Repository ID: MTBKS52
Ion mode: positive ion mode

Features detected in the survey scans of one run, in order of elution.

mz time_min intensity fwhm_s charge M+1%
137.990 17.98 1.8e1 12 - -
236.938 17.99 3.0e1 6 - -
249.377 17.99 1.9e1 5 - -
576.607 17.99 1.7e1 5 - -
652.564 17.99 1.3e1 4 - -
385.801 17.99 5.4e1 7 - -
187.964 17.99 2.0e1 3 - -
173.947 17.99 1.6e1 11 - -
415.737 17.99 1.6e1 5 - -
235.935 17.99 1.3e1 4 - -
112.964 18.00 5.4e1 14 - -
149.953 18.00 3.0e1 8 - -
406.763 18.00 1.3e1 3 - -
144.983 18.01 2.7e1 4 - -
185.910 18.01 1.7e1 5 - -
138.997 18.01 1.7e1 4 - -
111.975 18.02 7.5e1 19 - -
305.857 18.02 4.7e1 6 - -
127.459 18.02 1.4e1 8 - -
185.960 18.03 5.0e1 2 - -
125.473 18.03 2.0e1 5 - -
503.718 18.03 1.6e1 4 - -
334.857 18.05 6.0e1 11 - -
338.823 18.05 5.1e1 7 - -
414.722 18.05 5.7e1 10 - -
115.970 18.05 4.2e1 6 - -
156.967 18.05 3.2e1 3 - -
131.970 18.06 2.7e1 11 - -
114.972 18.07 6.8e1 12 - -
191.927 18.07 1.4e1 3 - -
159.968 18.08 5.0e1 4 - -
185.956 18.08 3.0e1 6 - -
144.935 18.08 1.5e1 8 - -
194.917 18.09 1.3e1 4 - -
133.972 18.10 2.3e1 11 - -
169.978 18.10 2.2e1 6 - -
149.957 18.10 1.8e1 12 - -
415.730 18.10 2.2e1 6 - -
363.770 18.11 2.4e1 5 - -
490.677 18.11 1.6e1 9 - -
